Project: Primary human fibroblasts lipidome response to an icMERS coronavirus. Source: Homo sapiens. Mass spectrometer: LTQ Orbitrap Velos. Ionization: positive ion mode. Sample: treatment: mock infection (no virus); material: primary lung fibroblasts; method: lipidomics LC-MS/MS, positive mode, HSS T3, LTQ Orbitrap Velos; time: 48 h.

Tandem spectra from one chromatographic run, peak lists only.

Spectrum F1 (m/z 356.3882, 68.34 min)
mz,intensity
96.0349,3
142.9991,2
156.0747,2
223.0266,2
268.0944,5
268.9661,2
286.2440,2
287.2293,3
310.2779,4
311.2905,4
320.3187,2
338.3711,100
339.3808,28
340.1998,2

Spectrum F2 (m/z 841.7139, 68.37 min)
mz,intensity
184.0121,100
184.8638,2
780.7377,2
781.7345,11
782.7094,6
823.7876,29
824.6675,2
832.9019,1

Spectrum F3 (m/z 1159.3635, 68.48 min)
mz,intensity
237.2572,23
430.2574,25
460.1958,26
524.7432,77
532.5535,27
575.6132,56
576.7104,20
577.3901,25
636.8970,100
979.5175,20
1071.3892,18
1100.3405,25
1116.4298,23
1142.5846,33

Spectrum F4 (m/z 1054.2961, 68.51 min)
mz,intensity
149.0448,74
221.0844,94
225.0430,56
239.0950,36
281.0511,79
282.0518,26
285.0096,44
299.0618,76
300.0615,24
341.0174,52
355.0703,100
356.0707,49
359.0285,49
415.0363,26

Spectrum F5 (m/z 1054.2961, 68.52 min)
mz,intensity
149.0449,54
167.0555,12
221.0845,79
225.0431,47
239.0950,30
281.0513,66
285.0098,37
299.0618,60
341.0180,51
344.9769,18
355.0703,100
359.0286,53
400.9856,14
415.0371,32

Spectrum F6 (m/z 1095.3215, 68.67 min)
mz,intensity
490.4517,25
491.4227,27
492.5196,27
605.6719,19
661.8344,18
837.8586,22
1007.0312,18
1034.9890,17
1035.9310,13
1036.8668,16
1059.1591,22
1077.2708,100
1078.1451,62
1079.3361,11

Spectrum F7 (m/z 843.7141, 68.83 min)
mz,intensity
183.9848,100
185.0091,14
185.9449,3
522.6402,4
547.5713,5
548.6329,9
572.6066,6
574.5969,4
658.7768,4
702.6670,4
784.0560,3
784.7621,3
825.7623,35
826.7656,21

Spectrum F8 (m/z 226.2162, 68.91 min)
mz,intensity
72.0875,26
136.1304,10
138.1461,6
141.0886,33
150.1139,7
155.2043,8
166.1186,80
167.2084,25
168.2172,14
169.1991,7
180.2127,12
184.0884,12
194.2342,6
208.1751,100

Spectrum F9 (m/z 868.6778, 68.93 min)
mz,intensity
183.9791,100
521.5725,21
547.5774,45
569.5405,9
571.4962,8
573.5706,12
575.6015,6
595.5699,8
597.6047,30
623.4886,15
683.7292,8
809.6641,10
851.0689,15
851.7894,97

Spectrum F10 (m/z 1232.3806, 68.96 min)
mz,intensity
149.0447,6
184.0738,10
198.9167,5
223.0641,14
225.0421,8
237.0792,100
238.0800,22
292.3567,5
420.1460,5
689.6843,7
696.2811,6
789.3325,6
1133.4933,7
1140.3975,6

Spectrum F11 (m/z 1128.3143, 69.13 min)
mz,intensity
149.0448,88
221.0844,100
225.0430,77
239.0948,37
281.0509,73
285.0097,52
299.0619,63
341.0178,70
342.0179,29
355.0701,89
356.0703,50
359.0285,77
360.0294,31
415.0360,26

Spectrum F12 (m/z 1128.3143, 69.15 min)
mz,intensity
149.0449,67
221.0844,95
225.0431,68
239.0952,36
281.0511,77
285.0097,45
299.0618,68
341.0178,72
344.9767,18
355.0701,100
359.0287,69
400.9849,21
415.0371,28
429.0887,20

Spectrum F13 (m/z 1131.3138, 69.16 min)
mz,intensity
149.0449,88
221.0845,100
225.0432,67
239.0951,36
281.0509,61
285.0097,41
299.0623,65
341.0175,52
342.0179,38
355.0701,71
356.0703,38
357.0676,37
359.0287,46
360.0288,35

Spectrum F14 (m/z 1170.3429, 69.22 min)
mz,intensity
250.2368,14
490.5665,23
532.5001,66
548.6807,15
560.6852,14
562.0347,16
939.0074,20
941.7241,18
1075.2976,14
1082.0419,13
1108.9916,21
1127.8197,17
1134.3079,20
1152.3903,100

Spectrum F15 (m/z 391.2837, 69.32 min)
mz,intensity
71.0402,12
113.0579,29
148.9663,100
166.9659,23
195.1732,1
261.2384,13
279.1503,98
373.4550,5

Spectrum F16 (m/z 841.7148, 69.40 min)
mz,intensity
184.0003,100
764.8063,1
780.7510,3
781.7146,14
782.8121,10
783.8901,3
823.8103,34

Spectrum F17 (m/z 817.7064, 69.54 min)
mz,intensity
184.0349,100
185.0389,23
186.0244,7
799.2603,3
799.8975,22

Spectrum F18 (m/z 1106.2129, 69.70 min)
mz,intensity
296.8878,2
535.1131,2
536.1993,2
553.0499,94
553.7358,100
554.4592,28
555.5066,1

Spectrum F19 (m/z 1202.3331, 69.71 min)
mz,intensity
266.9407,8
280.9894,40
281.9895,13
324.9266,13
341.0007,33
342.0893,13
355.0259,66
356.0367,27
429.0820,100
430.0680,56
503.1113,43
504.1437,34
651.7341,9
1186.2324,17

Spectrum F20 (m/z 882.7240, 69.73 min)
mz,intensity
535.5406,16
537.6705,18
561.5708,33
563.5096,55
597.5137,12
611.6685,13
613.6520,13
741.6858,68
822.6415,12
823.6376,18
839.7827,16
847.7811,12
865.0157,36
865.8165,100

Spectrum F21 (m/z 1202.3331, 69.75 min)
mz,intensity
264.9596,5
266.9352,9
280.9704,33
285.0643,4
298.9849,9
324.9902,12
340.9976,29
355.0840,64
358.9879,8
415.0778,6
429.1003,100
503.1207,44
650.7615,18
1185.4159,8

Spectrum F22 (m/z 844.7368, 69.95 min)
mz,intensity
95.0853,4
109.1012,3
121.1011,3
124.9999,3
184.0735,100
185.0770,19
186.0779,8
313.2742,4
523.4731,6
545.4569,4
571.4740,5
573.4875,3
575.5037,7
577.5190,10

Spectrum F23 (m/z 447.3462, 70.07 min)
mz,intensity
83.0840,1
99.0375,15
141.0519,70
148.9391,5
289.1197,100
307.1653,35
429.4436,3
431.0329,3

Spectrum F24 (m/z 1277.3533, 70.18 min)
mz,intensity
281.0070,46
299.0568,13
324.9842,14
341.1464,28
355.1613,100
356.1086,41
357.0619,32
429.1651,94
430.2266,52
431.2501,33
503.2429,35
504.2103,21
505.2491,21
1261.0240,17

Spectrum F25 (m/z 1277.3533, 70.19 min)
mz,intensity
266.9496,9
280.9680,41
282.0529,10
324.9717,16
340.9500,26
342.0069,15
355.0443,100
356.0659,49
358.9174,9
429.1030,91
430.1814,44
503.0955,41
504.1082,34
1260.4121,8

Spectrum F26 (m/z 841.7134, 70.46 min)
mz,intensity
184.0226,100
558.7118,1
572.6294,1
585.5833,2
586.6304,2
764.7382,2
781.7727,6
782.7513,10
783.8591,3
823.8318,33

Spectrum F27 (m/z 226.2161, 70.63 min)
mz,intensity
86.0774,90
100.0800,44
154.1417,19
155.1153,18
166.0892,100
167.2054,22
168.1128,13
180.0817,13
185.0440,8
193.1776,20
194.1511,7
198.1467,8
208.1732,85
209.1375,21

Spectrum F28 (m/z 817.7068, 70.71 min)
mz,intensity
184.0092,100
184.9964,21
185.9779,7
799.0209,2
799.8235,23

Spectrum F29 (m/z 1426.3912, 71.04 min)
mz,intensity
325.0257,16
326.9501,10
341.0070,42
341.9591,19
355.0638,73
356.0753,23
357.0795,20
415.0972,10
429.0981,100
430.0966,37
431.1463,29
503.2232,48
504.1266,22
505.1764,15

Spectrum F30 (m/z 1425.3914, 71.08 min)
mz,intensity
324.9694,20
326.0657,8
326.9482,9
340.9641,31
342.0508,18
355.0576,82
356.0576,24
358.9662,6
415.0451,12
429.0676,100
430.1640,42
503.1057,39
504.2407,23
1407.4276,6
